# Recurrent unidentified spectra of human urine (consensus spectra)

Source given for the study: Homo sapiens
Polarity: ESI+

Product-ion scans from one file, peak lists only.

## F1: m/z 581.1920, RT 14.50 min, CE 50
strong (>30%): 144.981 162.992 341.143
medium (5-30%): 359.153 158.997 126.970 98.975 84.960 56.965 413.185 170.996 186.991 189.007 395.174

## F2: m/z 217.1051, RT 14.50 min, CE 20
strong (>30%): 217.105

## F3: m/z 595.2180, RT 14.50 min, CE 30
strong (>30%): 233.008 187.003 214.998 419.158 205.013
medium (5-30%): 275.019 257.090 159.008 247.024
weak (<5%): 293.030 256.024 554.160 238.997 437.194

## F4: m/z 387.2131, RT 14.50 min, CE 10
strong (>30%): 387.213
medium (5-30%): 211.181
weak (<5%): 211.133

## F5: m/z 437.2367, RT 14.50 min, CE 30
strong (>30%): 437.237
weak (<5%): 377.079 137.993 269.056 409.661 70.065 271.134 357.909 429.735 369.363 158.984

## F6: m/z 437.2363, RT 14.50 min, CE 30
strong (>30%): 437.237
medium (5-30%): 86.096 187.145
weak (<5%): 166.086 223.108 261.111 261.147 243.102 138.817 345.138 82.073 383.970 95.093 243.066

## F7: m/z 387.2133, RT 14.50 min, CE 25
strong (>30%): 211.181
medium (5-30%): 387.213

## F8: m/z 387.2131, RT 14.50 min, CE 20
strong (>30%): 211.181 387.213

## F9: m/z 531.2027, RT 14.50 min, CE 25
strong (>30%): 531.203
weak (<5%): 103.039 473.197 147.065 233.059

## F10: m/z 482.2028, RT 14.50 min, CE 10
strong (>30%): 482.203 203.070 379.103
medium (5-30%): 306.170

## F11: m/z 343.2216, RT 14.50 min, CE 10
strong (>30%): 343.222
weak (<5%): 327.201 85.028 167.106

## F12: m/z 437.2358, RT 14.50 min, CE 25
strong (>30%): 437.236

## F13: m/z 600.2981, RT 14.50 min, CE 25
strong (>30%): 114.066

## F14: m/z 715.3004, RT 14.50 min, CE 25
strong (>30%): 539.268

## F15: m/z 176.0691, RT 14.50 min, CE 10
strong (>30%): 130.064
medium (5-30%): 176.069

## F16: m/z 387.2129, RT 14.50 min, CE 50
strong (>30%): 211.181

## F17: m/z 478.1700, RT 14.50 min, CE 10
strong (>30%): 478.170
medium (5-30%): 389.123
weak (<5%): 213.091 302.175

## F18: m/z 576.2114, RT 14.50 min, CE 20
strong (>30%): 493.175 553.195 475.164
medium (5-30%): 535.187 447.170 465.181 232.997 437.185 511.186 214.986 571.207

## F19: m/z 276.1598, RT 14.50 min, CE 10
strong (>30%): 276.160
weak (<5%): 252.896

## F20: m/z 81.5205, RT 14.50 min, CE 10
strong (>30%): 56.965
medium (5-30%): 54.034
weak (<5%): 79.054

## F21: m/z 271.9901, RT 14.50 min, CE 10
strong (>30%): 248.974 271.990 230.963 253.979
medium (5-30%): 266.985 248.901 208.005 116.070 231.021 212.953 189.995 208.028
weak (<5%): 230.890

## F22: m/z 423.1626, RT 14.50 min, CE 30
strong (>30%): 423.163
medium (5-30%): 247.130 254.157 247.095 123.080 235.082
weak (<5%): 84.080 189.123 365.157 359.200 187.078 318.155 265.038 206.153

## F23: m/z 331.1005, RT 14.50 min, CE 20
strong (>30%): 308.084 326.095
medium (5-30%): 290.074 308.901
weak (<5%): 155.107

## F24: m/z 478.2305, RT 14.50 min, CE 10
strong (>30%): 478.231
weak (<5%): 389.124 434.241 418.068

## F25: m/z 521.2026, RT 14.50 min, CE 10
strong (>30%): 521.202
weak (<5%): 178.226

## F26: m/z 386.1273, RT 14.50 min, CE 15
strong (>30%): 386.127 306.170

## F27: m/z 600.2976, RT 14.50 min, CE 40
strong (>30%): 114.066

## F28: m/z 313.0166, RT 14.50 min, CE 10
strong (>30%): 290.000 271.990 290.995
medium (5-30%): 308.011 309.006 272.984 248.900 248.974 266.911 253.979 233.021 210.005
weak (<5%): 289.963 230.963

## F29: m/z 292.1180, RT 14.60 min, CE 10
strong (>30%): 275.126 171.084 251.898 265.925 149.023 252.027 270.035 264.928 228.913 170.081 250.900 269.909 269.871
medium (5-30%): 233.888

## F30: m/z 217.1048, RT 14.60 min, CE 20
strong (>30%): 217.105

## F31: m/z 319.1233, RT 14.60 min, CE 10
strong (>30%): 319.124
weak (<5%): 301.113 231.109 257.124 232.092

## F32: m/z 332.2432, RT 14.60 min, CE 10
strong (>30%): 332.244
weak (<5%): 309.006 290.996 85.028 254.147 171.138

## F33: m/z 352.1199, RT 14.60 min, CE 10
strong (>30%): 352.120
weak (<5%): 148.004 114.066 293.136 229.126 261.102 272.094 334.092 199.839 329.324 329.128 138.022 106.899 331.890

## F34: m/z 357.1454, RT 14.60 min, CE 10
strong (>30%): 357.145 313.155 272.094 315.124
medium (5-30%): 271.133 181.086 290.104 297.112 253.123 333.135 331.166
weak (<5%): 296.130 93.914 346.888

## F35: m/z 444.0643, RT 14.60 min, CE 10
strong (>30%): 421.047 439.058
medium (5-30%): 341.091 403.038 444.065 381.210
weak (<5%): 427.220 127.125 345.946 351.203

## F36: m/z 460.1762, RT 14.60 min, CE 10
strong (>30%): 460.178 437.161
medium (5-30%): 437.021 419.009 455.031 437.193
weak (<5%): 190.997 455.171 303.330 340.265 357.062 386.112 260.133 349.335

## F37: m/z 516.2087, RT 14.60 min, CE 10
strong (>30%): 516.209
weak (<5%): 138.156 452.983 64.938 319.031 360.936 239.764 226.751 70.995 248.157 477.807 361.726 343.001 59.925

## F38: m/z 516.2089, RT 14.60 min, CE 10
strong (>30%): 516.208
weak (<5%): 340.175 156.123 449.180 164.829 200.087 309.932 103.121 126.053 64.937 243.095 496.497 191.983

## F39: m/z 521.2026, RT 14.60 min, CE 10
strong (>30%): 521.203
medium (5-30%): 111.966 110.867 134.094 164.050 348.763 154.826 272.241 351.212 194.779
weak (<5%): 89.039 123.939 405.257

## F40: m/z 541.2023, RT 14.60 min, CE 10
strong (>30%): 541.203
weak (<5%): 285.185 365.170 178.225 505.181 335.021 523.145 120.904 126.828 63.983 388.380 304.199 96.091 400.405

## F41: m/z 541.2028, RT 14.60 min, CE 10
strong (>30%): 541.203
weak (<5%): 178.225 365.170 523.143 285.184 284.813 61.032 355.876 93.987 334.936 499.097 87.964 104.930 50.962

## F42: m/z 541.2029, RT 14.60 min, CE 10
strong (>30%): 541.202
weak (<5%): 365.170 285.184 50.932 239.923 301.374 282.175 523.143 291.202 279.129 142.944 55.983 514.279 134.008

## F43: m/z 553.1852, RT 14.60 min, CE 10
strong (>30%): 553.186
weak (<5%): 178.229 96.903 427.977 482.472 255.926 327.283 224.207 227.896 85.946 91.078 163.990

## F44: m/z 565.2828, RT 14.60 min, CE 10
strong (>30%): 565.282
medium (5-30%): 178.228
weak (<5%): 290.691 478.010 149.817 413.349 137.876

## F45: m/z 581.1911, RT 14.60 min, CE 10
strong (>30%): 581.190 553.196 535.184
medium (5-30%): 260.992 279.003 493.176 571.204 475.166 455.175 536.101 540.182 428.039 66.944
weak (<5%): 433.725

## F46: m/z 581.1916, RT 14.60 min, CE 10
strong (>30%): 581.191 553.195 535.185
medium (5-30%): 260.992 279.002 493.174 178.225 571.206 522.069 474.338 455.173 269.127 563.215
weak (<5%): 202.940

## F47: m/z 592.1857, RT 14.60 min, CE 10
strong (>30%): 551.158
medium (5-30%): 592.181 271.984 359.830 109.004 209.175 209.946 178.823 513.487 329.273 282.285 518.619 429.201 542.480

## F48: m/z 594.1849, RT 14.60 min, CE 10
strong (>30%): 553.157 571.168
medium (5-30%): 274.023 572.672 224.177 450.092 54.050 84.046 577.139 162.825 585.764 557.349 497.054 210.795

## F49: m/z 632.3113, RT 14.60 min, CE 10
strong (>30%): 632.310
medium (5-30%): 420.950 255.286 278.860 571.308 90.036 151.121 57.944
weak (<5%): 629.560 250.774 72.972 90.944 68.882

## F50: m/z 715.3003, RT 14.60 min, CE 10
strong (>30%): 715.300
medium (5-30%): 539.268
weak (<5%): 116.941 186.788 574.508 392.705 236.844 405.144 449.749 100.940 50.051 140.168

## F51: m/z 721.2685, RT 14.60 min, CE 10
strong (>30%): 525.288 721.268
medium (5-30%): 526.290

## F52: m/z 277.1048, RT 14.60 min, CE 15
strong (>30%): 277.107 213.106
medium (5-30%): 259.146 259.098 233.070 236.023 259.132
weak (<5%): 138.128 231.176 241.122 221.117 236.929

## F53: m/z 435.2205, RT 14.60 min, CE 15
strong (>30%): 435.220
weak (<5%): 317.196 163.133 200.955 145.122 340.139 83.906 418.651 271.778 167.845 78.085 210.186 272.810 62.024

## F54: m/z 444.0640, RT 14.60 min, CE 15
strong (>30%): 421.048 341.091 439.058
medium (5-30%): 359.101 403.038 323.081 103.039 351.202 381.211 235.118
weak (<5%): 203.865 111.133

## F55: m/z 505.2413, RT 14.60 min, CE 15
strong (>30%): 505.241
weak (<5%): 178.226 285.185 380.298 400.132 185.042 351.423 98.871 367.257 137.109 456.163 241.994 403.375 329.956

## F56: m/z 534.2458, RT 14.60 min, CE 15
strong (>30%): 534.245
weak (<5%): 178.225 358.169 464.757 181.831 125.133 453.532 321.050 197.895 339.170 504.792 244.877 88.006

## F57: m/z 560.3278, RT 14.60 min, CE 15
strong (>30%): 543.300
medium (5-30%): 560.327 133.086 348.225 349.185 89.060 330.214 305.158
weak (<5%): 199.096 177.112 450.045 287.149

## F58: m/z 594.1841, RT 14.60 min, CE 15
strong (>30%): 553.158
medium (5-30%): 274.024 571.167 292.034
weak (<5%): 551.142 535.190

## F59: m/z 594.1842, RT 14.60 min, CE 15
strong (>30%): 553.158
medium (5-30%): 274.024 571.169 551.141 207.266
weak (<5%): 276.967 437.148 292.034 292.161 242.870 334.826 225.248

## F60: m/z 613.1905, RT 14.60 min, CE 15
strong (>30%): 292.991
medium (5-30%): 553.160 311.002 199.021 613.196 437.158 554.156 141.069 264.913 459.168 334.155 365.095
weak (<5%): 360.822 295.369
